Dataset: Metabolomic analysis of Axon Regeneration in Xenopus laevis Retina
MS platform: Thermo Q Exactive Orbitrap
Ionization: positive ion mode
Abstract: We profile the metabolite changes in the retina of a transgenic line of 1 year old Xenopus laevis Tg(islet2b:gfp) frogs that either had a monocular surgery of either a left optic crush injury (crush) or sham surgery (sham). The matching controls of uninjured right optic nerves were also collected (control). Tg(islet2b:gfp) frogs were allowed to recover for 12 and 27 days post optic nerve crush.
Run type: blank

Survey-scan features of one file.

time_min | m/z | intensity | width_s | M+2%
10.69 | 208.039 | 3.8e4 | 2 | -
10.69 | 279.093 | 3.7e4 | 4 | -
10.72 | 105.043 | 1.5e5 | 3 | -
10.79 | 74.097 | 2.1e5 | 3 | -
10.79 | 113.107 | 5.6e4 | 3 | -
10.82 | 273.167 | 1.9e5 | 5 | -
10.82 | 113.107 | 1.1e5 | 4 | -
10.82 | 313.198 | 1.1e5 | 5 | -
10.82 | 331.208 | 5.8e4 | 6 | -
10.82 | 284.331 | 4.3e4 | 5 | -
10.84 | 105.043 | 1.6e5 | 5 | -
10.89 | 273.167 | 2.4e5 | 3 | -
10.89 | 203.223 | 1.3e5 | 3 | -
10.89 | 104.107 | 1.1e5 | 3 | -
10.89 | 83.061 | 1.1e5 | 3 | -
10.89 | 313.198 | 9.0e4 | 3 | -
10.89 | 111.092 | 6.5e4 | 3 | -
10.89 | 79.990 | 6.4e4 | 3 | -
10.89 | 102.092 | 6.2e4 | 3 | -
10.89 | 284.331 | 5.8e4 | 3 | -
10.89 | 215.125 | 5.3e4 | 3 | -
10.89 | 208.039 | 4.5e4 | 3 | -
10.89 | 217.104 | 4.1e4 | 3 | -
10.89 | 279.093 | 3.9e4 | 3 | -
10.95 | 273.167 | 1.8e5 | 3 | -
10.95 | 74.097 | 1.5e5 | 3 | -
10.95 | 113.107 | 1.1e5 | 3 | -
10.95 | 313.198 | 8.9e4 | 2 | -
10.95 | 105.043 | 7.8e4 | 3 | -
10.95 | 203.223 | 7.1e4 | 3 | -
10.95 | 208.039 | 5.0e4 | 3 | -
10.95 | 284.331 | 4.9e4 | 3 | -
10.95 | 331.208 | 4.7e4 | 3 | -
10.95 | 215.125 | 3.8e4 | 3 | -
11.02 | 273.167 | 1.7e5 | 3 | -
11.02 | 203.223 | 6.4e4 | 3 | -
11.02 | 313.198 | 6.1e4 | 3 | -
11.02 | 284.331 | 5.7e4 | 3 | -
11.02 | 208.039 | 5.3e4 | 4 | -
11.02 | 144.982 | 4.5e4 | 3 | -
11.02 | 125.107 | 3.6e4 | 3 | -
11.05 | 74.097 | 5.5e4 | 5 | -
11.19 | 74.097 | 3.9e4 | 7 | -
11.24 | 273.167 | 1.7e5 | 3 | -
11.24 | 83.061 | 1.1e5 | 3 | -
11.24 | 104.107 | 8.0e4 | 3 | -
11.24 | 313.198 | 6.7e4 | 3 | -
11.24 | 284.331 | 5.9e4 | 3 | -
11.24 | 79.990 | 5.2e4 | 3 | -
11.24 | 111.092 | 5.2e4 | 3 | -
11.24 | 208.039 | 5.0e4 | 3 | -
11.24 | 102.092 | 4.7e4 | 4 | -
11.24 | 106.046 | 3.9e4 | 4 | -
11.24 | 279.093 | 3.5e4 | 3 | -
11.33 | 273.167 | 3.8e5 | 2 | -
11.33 | 203.223 | 1.5e5 | 2 | -
11.33 | 313.198 | 1.4e5 | 2 | -
11.33 | 284.331 | 1.0e5 | 2 | -
11.33 | 331.208 | 8.8e4 | 3 | -
11.33 | 104.107 | 8.2e4 | 2 | -
11.33 | 215.125 | 7.8e4 | 2 | -
11.33 | 279.093 | 7.5e4 | 2 | -
11.33 | 146.980 | 6.3e4 | 2 | -
11.33 | 337.146 | 6.2e4 | 2 | -
11.33 | 217.104 | 5.9e4 | 2 | -
11.33 | 83.061 | 5.7e4 | 3 | -
11.33 | 111.092 | 5.7e4 | 2 | -
11.33 | 125.107 | 4.7e4 | 2 | -
11.33 | 208.039 | 4.3e4 | 3 | -
11.33 | 255.156 | 4.2e4 | 2 | -
11.33 | 79.990 | 4.1e4 | 3 | -
11.33 | 352.182 | 3.8e4 | 2 | -
11.33 | 102.092 | 3.8e4 | 3 | -
11.33 | 308.243 | 3.7e4 | 3 | -
11.33 | 196.206 | 3.6e4 | 2 | -
11.39 | 113.108 | 1.6e5 | 3 | -
11.42 | 273.167 | 5.2e5 | 3 | -
11.42 | 144.982 | 1.9e5 | 3 | 46
11.42 | 74.097 | 1.8e5 | 2 | -
11.42 | 313.198 | 1.8e5 | 3 | 1
11.42 | 284.331 | 1.4e5 | 3 | -
11.42 | 279.093 | 1.3e5 | 3 | -
11.42 | 337.146 | 1.0e5 | 3 | -
11.42 | 215.125 | 8.6e4 | 3 | -
11.42 | 217.104 | 8.4e4 | 3 | -
11.42 | 105.043 | 8.4e4 | 3 | -
11.42 | 125.107 | 8.2e4 | 3 | -
11.42 | 208.039 | 7.7e4 | 2 | -
11.42 | 255.156 | 6.7e4 | 3 | -
11.42 | 196.206 | 6.5e4 | 3 | -
11.42 | 111.092 | 6.4e4 | 3 | -
11.42 | 352.182 | 5.9e4 | 3 | -
11.42 | 127.123 | 5.5e4 | 3 | -
11.42 | 263.088 | 4.8e4 | 3 | -
11.42 | 308.243 | 4.7e4 | 3 | -
11.42 | 261.130 | 4.2e4 | 3 | -
11.42 | 271.151 | 4.2e4 | 3 | -
11.42 | 167.013 | 4.1e4 | 4 | -
11.42 | 130.159 | 4.0e4 | 3 | -
11.48 | 74.097 | 8.5e4 | 5 | -
11.48 | 105.043 | 3.8e4 | 3 | -
11.49 | 273.167 | 3.8e5 | 3 | 1
11.49 | 113.107 | 2.8e5 | 2 | -
11.49 | 144.982 | 2.4e5 | 2 | 43
11.49 | 313.198 | 1.3e5 | 3 | -
11.49 | 279.093 | 1.2e5 | 3 | -
11.49 | 284.331 | 1.0e5 | 3 | -
11.49 | 337.146 | 7.9e4 | 3 | -
11.49 | 215.125 | 6.9e4 | 3 | -
11.49 | 111.092 | 6.1e4 | 3 | -
11.49 | 217.104 | 6.1e4 | 3 | -
11.49 | 125.107 | 5.9e4 | 3 | -
11.49 | 74.097 | 5.8e4 | 5 | -
11.49 | 208.039 | 5.5e4 | 2 | -
11.49 | 255.156 | 5.5e4 | 2 | -
11.49 | 203.223 | 5.5e4 | 3 | -
11.49 | 127.123 | 4.4e4 | 2 | -
11.53 | 105.043 | 1.5e5 | 2 | -
11.53 | 104.107 | 3.9e4 | 3 | -
11.56 | 74.097 | 5.3e5 | 2 | -
11.56 | 83.061 | 8.0e4 | 3 | -
11.56 | 144.982 | 8.0e4 | 4 | -
11.56 | 79.990 | 5.4e4 | 3 | -
11.56 | 102.092 | 4.0e4 | 3 | -
11.67 | 113.107 | 2.4e5 | 2 | -
11.67 | 146.980 | 1.4e5 | 3 | -
11.67 | 215.125 | 7.6e4 | 4 | -
11.74 | 113.107 | 2.2e5 | 2 | -
11.74 | 208.039 | 5.0e4 | 4 | -
11.75 | 104.107 | 1.9e5 | 3 | -
11.78 | 113.108 | 4.7e5 | 3 | -
11.78 | 83.061 | 2.1e5 | 4 | -
11.78 | 111.092 | 1.3e5 | 5 | -
11.78 | 102.092 | 1.2e5 | 4 | -
11.78 | 79.990 | 1.0e5 | 4 | -
11.78 | 102.128 | 8.1e4 | 4 | -
11.78 | 97.076 | 7.3e4 | 4 | -
11.78 | 127.123 | 5.6e4 | 5 | -
11.78 | 255.156 | 5.5e4 | 5 | -
11.78 | 106.046 | 4.8e4 | 4 | -
11.78 | 95.061 | 3.8e4 | 4 | -
11.85 | 105.043 | 2.7e5 | 8 | -
11.90 | 279.093 | 4.0e5 | 3 | -
11.90 | 313.198 | 2.1e5 | 6 | -
11.90 | 331.208 | 1.5e5 | 8 | -
11.90 | 215.125 | 1.4e5 | 3 | -
11.90 | 217.104 | 1.1e5 | 3 | -
11.90 | 125.107 | 9.9e4 | 3 | -
11.90 | 127.123 | 7.8e4 | 3 | -
11.90 | 255.156 | 7.3e4 | 3 | -
11.90 | 208.039 | 6.0e4 | 3 | -
11.90 | 271.151 | 5.9e4 | 3 | -
11.90 | 261.130 | 5.7e4 | 3 | -
11.90 | 353.185 | 5.7e4 | 3 | -
11.90 | 251.185 | 5.6e4 | 3 | -
11.90 | 341.266 | 4.4e4 | 3 | -
11.90 | 305.156 | 4.0e4 | 4 | -
11.90 | 222.170 | 4.0e4 | 3 | -
11.90 | 342.101 | 3.7e4 | 3 | -
11.92 | 144.982 | 2.2e5 | 9 | -
11.93 | 146.980 | 9.0e4 | 9 | -
12.01 | 104.107 | 2.7e5 | 2 | -
12.02 | 83.061 | 1.6e5 | 4 | -
12.02 | 102.128 | 9.1e4 | 4 | -
12.02 | 79.990 | 8.4e4 | 4 | -
12.02 | 111.092 | 8.1e4 | 5 | -
12.02 | 97.076 | 5.0e4 | 4 | -
12.02 | 86.097 | 4.2e4 | 5 | -
12.04 | 102.092 | 1.4e5 | 4 | -
12.05 | 337.146 | 1.8e5 | 9 | -
12.05 | 305.157 | 4.0e4 | 8 | -
12.05 | 208.039 | 3.8e4 | 5 | -
12.11 | 215.125 | 2.1e5 | 3 | -
12.11 | 217.104 | 1.2e5 | 3 | -
12.11 | 125.107 | 1.0e5 | 3 | -
12.11 | 274.170 | 1.0e5 | 3 | -
12.11 | 255.156 | 8.4e4 | 3 | -
12.11 | 127.123 | 7.3e4 | 3 | -
12.11 | 261.130 | 6.4e4 | 3 | -
12.11 | 173.078 | 4.4e4 | 3 | -
12.11 | 341.266 | 4.3e4 | 3 | -
12.11 | 226.951 | 4.0e4 | 3 | -
12.11 | 222.170 | 3.9e4 | 3 | -
12.11 | 141.102 | 3.7e4 | 3 | -
12.11 | 338.149 | 3.5e4 | 9 | -
12.20 | 113.108 | 3.7e5 | 4 | -
12.20 | 215.125 | 1.7e5 | 6 | -
12.20 | 83.061 | 1.5e5 | 3 | -
12.20 | 102.128 | 1.1e5 | 3 | -
12.20 | 79.990 | 8.9e4 | 3 | -
12.20 | 255.156 | 7.1e4 | 6 | -
12.20 | 97.076 | 4.2e4 | 3 | -
12.20 | 341.266 | 4.1e4 | 6 | -
12.20 | 106.046 | 3.7e4 | 3 | -
12.23 | 144.982 | 3.0e5 | 9 | -
12.25 | 83.061 | 1.9e5 | 3 | -
12.25 | 102.092 | 1.5e5 | 3 | -
12.25 | 102.128 | 1.3e5 | 3 | -
12.25 | 79.990 | 9.4e4 | 3 | -
12.25 | 111.092 | 8.0e4 | 3 | -
